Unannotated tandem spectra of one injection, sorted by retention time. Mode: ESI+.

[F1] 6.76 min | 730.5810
(135.1190;1771) / (138.0227;1156) / (155.1457;1036) / (173.1546;961) / (177.1612;1051) / (184.0764;5180) / (211.0943;946) / (289.7730;1021) / (294.3181;1246) / (307.3004;1216) / (339.2909;9999) / (340.2915;2883) / (341.3001;1141) / (373.2351;1306) / (390.1259;1021) / (392.2987;2478) / (393.3005;2057) / (436.2546;961)

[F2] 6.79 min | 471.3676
(123.0747;1166) / (130.0601;1227) / (150.0500;1288) / (157.0099;1125) / (169.0276;1268) / (185.1187;1390) / (249.9703;1207) / (253.1197;1288) / (269.0844;1207) / (293.0936;1227) / (310.1491;1145) / (322.0441;1493) / (327.2336;1308) / (399.2260;1104) / (419.3678;1533) / (427.8321;1308) / (469.2841;1125) / (471.3680;9999)

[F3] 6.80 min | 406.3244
(124.9978;1853) / (125.0186;1363) / (126.0720;1276) / (149.0896;1119) / (150.0864;997) / (184.0702;9999) / (185.0859;1224) / (185.8737;1189) / (194.0261;1276) / (199.1064;997) / (264.2648;5610) / (265.2672;1258) / (285.1597;1119) / (288.9721;1189) / (292.3031;1258) / (335.2483;1084) / (360.3164;4406) / (406.3247;1328)

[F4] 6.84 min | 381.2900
(95.0860;4575) / (111.0849;3986) / (121.0975;4118) / (122.0989;4052) / (127.1110;4902) / (128.1031;3593) / (135.1110;8363) / (136.1150;3921) / (168.0429;3659) / (214.2502;9999) / (219.2071;4509) / (246.0636;4509) / (280.2980;3791) / (321.3138;5034) / (322.1504;4118) / (338.3334;8105) / (348.4053;6733) / (378.3672;3791)

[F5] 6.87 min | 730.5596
(90.8648;581) / (109.0992;602) / (111.0811;574) / (121.0967;857) / (135.1144;1282) / (149.1300;800) / (184.0696;4101) / (247.2297;772) / (294.3022;567) / (295.3119;729) / (307.2926;1268) / (308.2947;991) / (339.2838;9999) / (339.3476;595) / (340.2869;2805) / (392.2814;1416) / (466.3244;772) / (590.5508;729)

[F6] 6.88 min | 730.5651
(87.9706;553) / (109.1043;651) / (149.1317;672) / (155.0056;574) / (166.9662;644) / (184.0701;2981) / (243.2021;504) / (265.2480;826) / (294.3155;742) / (307.2943;923) / (308.2906;1288) / (339.2848;9999) / (340.2894;2036) / (341.2964;1099) / (342.3055;623) / (392.2867;1959) / (589.5480;896) / (591.5579;525)

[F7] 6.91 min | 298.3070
(95.0819;754) / (101.0556;809) / (102.0904;765) / (109.0999;677) / (115.9638;1246) / (119.0186;644) / (130.1174;1071) / (135.1304;853) / (141.1223;699) / (149.1363;688) / (154.9771;623) / (180.9348;634) / (193.1943;634) / (200.9682;677) / (209.1542;644) / (245.2348;776) / (259.1031;644) / (298.3065;9999)

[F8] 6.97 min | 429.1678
(136.0829;4733) / (157.0814;5268) / (162.9880;4960) / (165.0862;4580) / (172.9882;4655) / (187.0078;4655) / (188.9345;5727) / (206.8940;5190) / (248.0809;4733) / (257.0839;4580) / (267.9464;4809) / (311.2932;6410) / (332.8619;4960) / (345.1844;4885) / (391.3126;5341) / (415.1491;7558) / (416.1569;9999) / (427.3057;6640)

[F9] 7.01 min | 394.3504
(64.9694;158) / (94.0688;189) / (128.9750;155) / (134.0979;1848) / (135.1025;234) / (143.0845;162) / (149.0250;223) / (151.9070;151) / (171.0061;153) / (173.0148;149) / (175.0059;173) / (184.9840;167) / (281.2122;243) / (322.2540;471) / (323.2608;489) / (324.2612;191) / (329.2449;149) / (394.3503;9999)

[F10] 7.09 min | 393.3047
(98.9626;1841) / (116.0822;2087) / (119.9583;1813) / (126.9842;1841) / (134.0996;3022) / (149.0248;2060) / (164.0830;1896) / (169.0170;2776) / (173.0115;2719) / (189.1239;1841) / (229.0809;1758) / (243.0983;2005) / (281.1742;4314) / (322.2581;2005) / (323.2619;1786) / (331.8353;2197) / (377.1146;2032) / (393.3029;9999)

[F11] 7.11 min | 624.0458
(331.9610;265) / (393.9792;251) / (413.9856;230) / (415.9805;214) / (455.9971;396) / (476.0026;297) / (478.0016;404) / (540.0162;1241) / (558.0264;352) / (622.0419;9999)

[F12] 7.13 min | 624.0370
(331.9574;276) / (393.9740;425) / (413.9774;310) / (415.9738;258) / (455.9903;377) / (475.9938;334) / (477.9921;573) / (540.0092;1306) / (558.0187;612) / (622.0333;9999) / (624.0389;346)

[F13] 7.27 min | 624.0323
(393.9674;526) / (413.9765;220) / (415.9707;334) / (455.9878;360) / (475.9930;347) / (477.9894;622) / (540.0048;1306) / (558.0161;435) / (622.0284;9999) / (624.0326;317)

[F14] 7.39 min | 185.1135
(97.9709;1115) / (97.9887;735) / (98.9612;2099) / (98.9829;724) / (99.9685;2099) / (100.9384;818) / (100.9554;795) / (101.9635;818) / (104.9110;771) / (116.9702;9999) / (117.9721;1483) / (118.9670;3903) / (125.9618;724) / (126.9667;3689) / (126.9924;724) / (128.9629;2278) / (141.9344;747) / (147.0739;759)

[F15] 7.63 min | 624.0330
(393.9709;375) / (415.9721;207) / (455.9863;275) / (475.9933;242) / (477.9891;482) / (540.0047;1401) / (558.0141;337) / (622.0292;9999) / (624.0312;288)

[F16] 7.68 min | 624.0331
(331.9522;236) / (393.9710;287) / (413.9743;244) / (415.9715;218) / (455.9865;282) / (475.9930;334) / (477.9887;500) / (540.0047;1240) / (541.0090;245) / (558.0160;401) / (622.0289;9999) / (624.0330;207)

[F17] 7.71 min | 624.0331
(393.9705;433) / (455.9856;309) / (475.9930;343) / (477.9884;611) / (540.0049;1423) / (558.0157;589) / (622.0294;9999) / (624.0342;359)

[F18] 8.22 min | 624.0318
(393.9690;259) / (415.9721;202) / (455.9850;304) / (475.9926;258) / (477.9879;531) / (540.0049;1385) / (558.0159;407) / (622.0287;9999) / (624.0310;243)

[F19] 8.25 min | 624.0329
(331.9535;212) / (393.9699;323) / (413.9756;232) / (415.9710;227) / (455.9859;255) / (475.9913;277) / (477.9893;435) / (540.0049;1274) / (558.0159;346) / (622.0292;9999) / (624.0327;248)

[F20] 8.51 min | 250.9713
(99.9859;645) / (113.9620;1139) / (114.9861;516) / (115.9590;9999) / (131.9772;729) / (133.9697;2854) / (134.9699;1048) / (137.9653;562) / (138.0092;592) / (139.8884;547) / (165.0316;448) / (167.9162;676) / (168.9321;691) / (191.8411;478) / (208.9243;486) / (210.9039;509) / (215.9683;456) / (233.8874;471)

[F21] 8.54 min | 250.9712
(97.9865;511) / (113.9625;2309) / (114.9622;745) / (115.9583;9999) / (116.9609;632) / (120.9964;559) / (121.9824;518) / (133.9687;2171) / (146.9941;551) / (149.9344;575) / (151.0093;511) / (156.8908;616) / (167.9171;883) / (178.9253;729) / (180.0145;511) / (185.9311;673) / (189.1771;608) / (224.9668;502)

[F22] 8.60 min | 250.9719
(113.9633;972) / (114.9626;1510) / (115.9590;9999) / (116.9596;736) / (129.1584;641) / (131.9717;783) / (133.9689;3386) / (134.9440;717) / (149.9952;717) / (153.0057;1170) / (162.8732;641) / (165.8728;651) / (172.8961;688) / (183.0111;651) / (216.8836;679) / (229.9521;821) / (229.9943;622) / (243.8683;764)

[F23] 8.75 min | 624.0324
(393.9696;332) / (415.9717;206) / (455.9868;287) / (475.9923;307) / (477.9881;489) / (540.0046;1245) / (558.0166;406) / (622.0291;9999) / (624.0316;211)

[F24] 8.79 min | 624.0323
(393.9691;290) / (455.9853;244) / (475.9913;259) / (477.9872;466) / (540.0042;1119) / (558.0143;367) / (622.0289;9999) / (624.0312;229)

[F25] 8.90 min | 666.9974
(152.0523;204) / (476.0010;245) / (477.9832;499) / (540.0029;1028) / (558.0186;298) / (622.0270;9999) / (623.0266;1444) / (624.0339;339)

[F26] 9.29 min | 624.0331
(393.9699;269) / (413.9761;203) / (455.9857;280) / (475.9926;276) / (477.9883;503) / (540.0047;1064) / (558.0140;332) / (622.0288;9999) / (624.0322;236)

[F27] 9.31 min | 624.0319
(393.9696;302) / (413.9751;235) / (415.9712;214) / (475.9920;300) / (477.9879;462) / (540.0052;1230) / (541.0072;214) / (558.0148;446) / (622.0287;9999)

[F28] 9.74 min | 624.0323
(331.9557;213) / (393.9697;341) / (413.9771;234) / (415.9714;216) / (455.9869;275) / (475.9926;310) / (477.9892;620) / (540.0055;1289) / (558.0155;459) / (622.0294;9999)

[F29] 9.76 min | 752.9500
(120.0818;3593) / (129.1006;9999) / (141.1003;2447) / (159.0910;2162) / (175.0856;2162) / (185.1283;2396) / (186.1311;3230) / (205.9852;2162) / (212.1050;2187) / (280.1455;2683) / (312.1499;2213) / (400.2286;2240) / (505.2962;2291) / (579.7498;2447) / (622.0255;2656) / (647.8406;2265) / (657.3564;2551) / (709.9115;2863)

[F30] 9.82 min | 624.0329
(331.9515;211) / (393.9699;363) / (415.9722;259) / (455.9861;292) / (475.9930;300) / (477.9890;522) / (540.0059;1385) / (558.0153;460) / (622.0293;9999) / (624.0323;205)

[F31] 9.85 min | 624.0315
(393.9712;319) / (413.9763;273) / (415.9714;236) / (455.9872;280) / (475.9933;324) / (477.9885;463) / (540.0056;1180) / (558.0137;403) / (622.0294;9999) / (624.0325;239)

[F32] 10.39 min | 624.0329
(393.9695;313) / (413.9756;208) / (415.9711;252) / (455.9850;284) / (475.9920;320) / (477.9887;513) / (540.0054;1398) / (541.0042;228) / (558.0146;467) / (622.0287;9999) / (624.0331;226)

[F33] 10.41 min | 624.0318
(331.9542;238) / (393.9708;280) / (415.9714;229) / (455.9859;259) / (477.9899;480) / (540.0058;1232) / (558.0163;422) / (622.0291;9999) / (624.0350;258)

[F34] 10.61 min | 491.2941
(139.0329;1033) / (141.0468;1033) / (141.9808;1181) / (151.0945;1070) / (159.0168;1088) / (189.0067;1015) / (214.0829;1015) / (282.1513;1033) / (285.1307;1199) / (287.1178;1070) / (307.2987;1088) / (373.2236;1033) / (402.7144;1494) / (403.2902;1070) / (430.6889;1310) / (457.2181;1144) / (489.3586;1236) / (491.2942;9999)

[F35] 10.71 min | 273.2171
(107.0842;1809) / (111.0771;1449) / (119.0828;1462) / (133.1019;1503) / (135.0780;2939) / (145.0994;2793) / (157.0986;1410) / (161.0935;1449) / (163.1065;1449) / (173.0910;1369) / (185.1315;1423) / (188.1149;2035) / (189.1248;1489) / (201.1588;3178) / (203.1481;1343) / (230.1309;1383) / (258.1911;2951) / (273.2175;9999)

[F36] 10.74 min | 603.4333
(133.9833;928) / (173.1291;837) / (176.0655;822) / (177.1223;882) / (191.1042;959) / (203.0315;837) / (216.0969;1066) / (263.2384;837) / (286.8056;898) / (301.1354;1369) / (328.2306;913) / (335.2796;822) / (432.1013;1020) / (484.6629;882) / (504.6620;928) / (510.0706;1035) / (558.0335;822) / (603.4361;9999)

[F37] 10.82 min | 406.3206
(95.0846;830) / (149.0204;764) / (184.0718;1594) / (188.9962;804) / (197.0039;896) / (211.0648;1014) / (235.8784;790) / (262.2418;724) / (264.2637;3952) / (265.2622;1265) / (265.3119;882) / (281.1703;804) / (305.1140;988) / (305.1487;751) / (360.3159;9999) / (361.3173;1581) / (404.2343;948) / (406.3222;5283)

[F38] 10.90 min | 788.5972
(67.8898;273) / (146.9840;269) / (184.0689;9999) / (184.1042;344) / (185.0711;1066) / (245.2250;284) / (265.2507;415) / (267.2598;352) / (281.2696;247) / (339.2807;322) / (352.2784;703) / (353.2703;378) / (601.4962;288) / (603.5217;1039) / (605.5347;2012) / (606.5374;796) / (786.5696;404) / (788.5959;726)

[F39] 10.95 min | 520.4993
(123.1149;687) / (209.0921;803) / (213.0078;612) / (214.9308;676) / (252.2660;1056) / (253.2662;1088) / (263.0484;687) / (264.2640;9999) / (265.2667;2375) / (267.9257;623) / (274.9468;655) / (282.2753;1616) / (283.2793;1014) / (292.0266;707) / (296.9796;676) / (303.0113;665) / (328.9961;644) / (330.0120;771)

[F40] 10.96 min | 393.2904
(70.9758;518) / (102.8712;593) / (106.0629;750) / (114.9841;600) / (134.0934;9999) / (135.0972;1163) / (149.0202;698) / (150.0224;908) / (198.1474;600) / (282.2150;1133) / (305.2611;570) / (322.2496;2837) / (323.2524;3098) / (335.1013;518) / (349.2258;532) / (379.1924;518) / (391.1954;713) / (393.2881;1133)

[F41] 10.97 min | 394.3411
(106.0616;150) / (116.9753;102) / (121.1022;81) / (132.0282;75) / (133.9606;86) / (134.0943;1986) / (135.0965;311) / (191.0194;87) / (206.1149;81) / (282.2139;100) / (322.2487;373) / (323.2529;565) / (324.2534;130) / (329.7600;80) / (351.1508;99) / (364.1720;86) / (378.3847;83) / (394.3407;9999)

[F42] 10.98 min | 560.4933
(167.9175;1125) / (172.0328;1125) / (173.0092;1104) / (184.8827;1063) / (186.0467;1042) / (203.0747;1438) / (260.8579;1104) / (277.2528;1083) / (281.0987;1645) / (284.8082;1312) / (346.7870;1104) / (366.2118;1291) / (415.2384;1104) / (427.3390;1063) / (430.3933;1521) / (443.1253;1104) / (458.3678;1208) / (560.4929;9999)

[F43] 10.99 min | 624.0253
(393.9663;258) / (413.9699;287) / (455.9818;269) / (475.9863;269) / (477.9837;602) / (539.9988;1224) / (558.0101;320) / (622.0215;9999) / (624.0258;216)

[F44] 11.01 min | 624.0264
(331.9505;240) / (393.9659;417) / (413.9735;264) / (415.9688;202) / (455.9822;236) / (475.9859;374) / (477.9828;573) / (539.9992;1575) / (541.0007;331) / (558.0092;532) / (622.0226;9999) / (624.0266;300)

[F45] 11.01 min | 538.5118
(95.0816;342) / (157.1467;263) / (184.8857;439) / (208.8487;285) / (212.1566;259) / (252.2645;2568) / (263.9946;267) / (264.2660;9999) / (264.3048;349) / (265.2691;2832) / (266.2726;368) / (281.8631;259) / (282.2754;2490) / (283.2777;394) / (503.4890;360) / (521.5090;342) / (535.3092;285) / (536.6066;514)

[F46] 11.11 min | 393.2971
(121.0995;815) / (135.0044;792) / (143.0014;815) / (149.0189;1115) / (155.0364;792) / (165.8220;815) / (167.0298;767) / (173.0104;792) / (174.9821;1043) / (179.0986;767) / (184.8880;1271) / (184.9850;1330) / (189.0066;1258) / (235.8925;792) / (254.0744;792) / (281.1713;1330) / (386.8660;803) / (393.2964;9999)

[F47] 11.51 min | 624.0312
(393.9693;356) / (413.9756;240) / (455.9873;249) / (475.9916;438) / (477.9876;587) / (540.0055;1271) / (558.0156;549) / (622.0292;9999) / (624.0332;232)

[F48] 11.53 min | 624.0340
(331.9546;284) / (393.9702;295) / (455.9869;301) / (475.9930;326) / (477.9882;473) / (540.0047;1235) / (558.0142;347) / (622.0293;9999) / (624.0319;269)

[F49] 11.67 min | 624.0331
(289.9422;207) / (331.9533;239) / (393.9706;308) / (415.9716;209) / (455.9872;364) / (475.9936;372) / (477.9891;558) / (540.0051;1078) / (558.0157;476) / (622.0295;9999) / (624.0364;227)

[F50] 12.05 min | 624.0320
(393.9712;277) / (413.9739;228) / (455.9856;282) / (475.9921;328) / (477.9894;595) / (540.0051;1241) / (558.0146;402) / (622.0291;9999) / (624.0305;224)

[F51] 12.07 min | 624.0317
(393.9694;328) / (455.9863;213) / (475.9917;314) / (477.9890;485) / (540.0048;1155) / (558.0152;394) / (622.0289;9999) / (624.0317;228)

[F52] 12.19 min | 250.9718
(97.9887;1730) / (99.9880;2907) / (113.9627;1592) / (114.9612;1765) / (115.9596;9999) / (115.9983;1177) / (117.9606;1695) / (131.9732;1557) / (133.9700;4948) / (151.9763;1177) / (152.9451;1816) / (153.0368;1142) / (181.9186;1246) / (182.9684;1211) / (185.9287;1401) / (198.9027;1142) / (216.1644;1263) / (218.9703;1124)

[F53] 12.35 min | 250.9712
(46.9746;548) / (88.9024;548) / (112.9677;557) / (113.9640;1227) / (114.9616;801) / (115.9589;9999) / (125.0999;514) / (132.9015;879) / (133.9686;4665) / (148.0856;487) / (166.1086;748) / (169.0368;531) / (172.9774;627) / (184.9607;601) / (185.9297;557) / (189.0242;487) / (192.9110;505) / (203.9374;566)

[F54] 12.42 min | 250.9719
(113.9613;1250) / (114.9657;527) / (115.9582;9999) / (117.9606;527) / (124.0770;714) / (124.9910;502) / (126.0398;680) / (130.9813;570) / (132.9267;493) / (133.9681;2636) / (134.9704;578) / (134.9903;553) / (137.0155;604) / (148.0372;553) / (167.9108;595) / (170.0125;536) / (177.0030;510) / (208.8682;688)

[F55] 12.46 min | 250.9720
(99.9840;799) / (113.9634;2502) / (115.9588;9999) / (133.9697;7270) / (141.9580;737) / (149.0621;665) / (151.9821;675) / (152.9285;685) / (164.9935;779) / (167.8630;685) / (170.9372;737) / (174.9004;696) / (179.0585;685) / (184.9646;748) / (185.9261;779) / (198.9037;675) / (207.9671;758) / (209.9468;914)

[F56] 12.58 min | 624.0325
(393.9684;358) / (413.9755;207) / (455.9867;307) / (475.9921;252) / (477.9888;442) / (540.0043;1243) / (558.0143;372) / (622.0291;9999) / (624.0302;248)

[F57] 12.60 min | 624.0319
(393.9699;278) / (413.9766;231) / (455.9861;323) / (475.9920;255) / (477.9886;503) / (540.0048;1311) / (558.0142;433) / (622.0289;9999) / (624.0312;230)

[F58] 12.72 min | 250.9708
(97.9926;687) / (103.8467;737) / (113.9648;899) / (115.9585;9999) / (117.9576;899) / (133.9689;5273) / (141.9555;677) / (152.9481;626) / (155.9718;1050) / (158.9901;748) / (166.9229;666) / (171.0169;808) / (189.9490;626) / (202.8732;727) / (208.9140;606) / (233.8875;626) / (243.8800;1070) / (244.9717;626)

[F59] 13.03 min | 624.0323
(393.9688;408) / (415.9714;203) / (455.9857;289) / (475.9919;328) / (477.9879;533) / (540.0052;1136) / (558.0137;379) / (622.0288;9999) / (624.0299;220)

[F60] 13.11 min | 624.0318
(331.9532;229) / (393.9695;281) / (413.9762;234) / (455.9865;264) / (475.9915;382) / (477.9886;522) / (540.0045;1212) / (558.0151;485) / (622.0287;9999) / (624.0323;243)

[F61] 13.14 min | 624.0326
(331.9538;205) / (393.9686;330) / (413.9758;221) / (415.9705;239) / (455.9863;294) / (475.9922;299) / (477.9883;481) / (540.0048;1095) / (558.0146;374) / (622.0288;9999) / (624.0307;278)

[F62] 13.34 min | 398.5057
(113.9626;2367) / (114.9675;1947) / (115.9578;9999) / (133.9704;4025) / (136.9455;2610) / (226.9839;1836) / (229.9161;1726) / (247.9353;2986) / (295.9749;1704) / (305.9847;1704) / (309.9474;2544) / (311.9471;2102) / (316.9812;3672) / (331.9508;2876) / (339.2218;2544) / (347.1930;2676) / (375.9533;2367) / (393.9729;2257)

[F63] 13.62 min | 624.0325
(393.9692;319) / (413.9757;215) / (415.9702;209) / (455.9858;275) / (475.9931;294) / (477.9882;505) / (540.0056;1384) / (558.0153;410) / (622.0294;9999) / (624.0324;260)

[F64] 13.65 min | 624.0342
(393.9691;330) / (413.9763;207) / (455.9887;291) / (475.9932;341) / (477.9886;557) / (540.0057;1340) / (558.0157;429) / (622.0295;9999) / (624.0320;259)

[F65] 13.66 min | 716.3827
(110.0687;4636) / (120.0796;3010) / (129.1012;9999) / (130.0655;2427) / (130.1038;2646) / (136.0733;3059) / (171.1133;2790) / (173.1286;3591) / (197.1249;3591) / (211.1417;2646) / (215.1400;2912) / (268.1314;2741) / (300.1671;2549) / (339.2015;3423) / (366.1824;2451) / (466.1905;2475) / (489.3113;2427) / (640.3350;2427)

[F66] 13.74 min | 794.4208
(110.0678;2788) / (120.0786;6078) / (129.1028;9999) / (136.0742;2915) / (159.0919;4497) / (168.0640;2739) / (197.1282;2588) / (201.1275;2890) / (209.0966;2863) / (216.0924;2815) / (217.1327;2663) / (240.1351;2563) / (517.2594;3191) / (527.2255;2563) / (680.3352;2639) / (711.9391;2815) / (729.9371;4245) / (731.9295;5654)

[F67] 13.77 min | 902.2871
(104.0516;3008) / (110.0698;4484) / (120.0798;6357) / (126.0511;2981) / (129.1010;9999) / (136.0728;4143) / (159.0899;4433) / (167.0794;4248) / (171.0706;2666) / (171.1075;2639) / (173.1253;3220) / (185.0909;4011) / (186.1251;3298) / (267.1398;2903) / (272.1576;3244) / (288.0872;2666) / (328.1368;2690) / (629.3307;3220)

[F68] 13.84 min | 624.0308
(393.9696;357) / (415.9719;245) / (455.9869;354) / (475.9932;300) / (477.9885;560) / (540.0059;1297) / (541.0094;204) / (558.0150;472) / (622.0287;9999) / (624.0336;308)

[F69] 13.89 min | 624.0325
(331.9524;244) / (393.9692;329) / (413.9757;211) / (455.9867;257) / (475.9925;241) / (477.9881;536) / (540.0048;1208) / (558.0167;409) / (622.0291;9999) / (624.0327;263)

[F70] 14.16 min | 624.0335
(331.9531;221) / (393.9695;387) / (413.9772;218) / (455.9887;331) / (475.9938;301) / (477.9879;517) / (540.0042;1394) / (541.0085;219) / (558.0156;407) / (622.0291;9999) / (624.0329;242)

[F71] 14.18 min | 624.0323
(393.9708;244) / (413.9772;234) / (415.9717;225) / (455.9859;227) / (475.9932;282) / (477.9883;521) / (540.0054;1350) / (558.0169;438) / (622.0293;9999) / (624.0329;238)

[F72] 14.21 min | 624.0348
(331.9525;220) / (351.9581;222) / (393.9706;367) / (413.9769;206) / (415.9708;321) / (455.9865;365) / (475.9916;320) / (477.9880;594) / (540.0051;1233) / (541.0088;206) / (558.0160;444) / (622.0293;9999) / (624.0339;299)

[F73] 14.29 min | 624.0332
(393.9700;321) / (413.9774;275) / (415.9718;219) / (455.9857;316) / (475.9924;302) / (477.9887;460) / (540.0057;1280) / (558.0135;485) / (622.0287;9999) / (624.0328;255)

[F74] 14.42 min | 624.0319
(393.9721;276) / (413.9756;300) / (415.9722;262) / (455.9866;369) / (475.9926;369) / (477.9869;756) / (540.0052;1235) / (558.0168;547) / (622.0283;9999) / (624.0330;296)

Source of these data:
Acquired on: maXis
Run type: blank
Method: aqueous extract, maXis
Data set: Human dataset
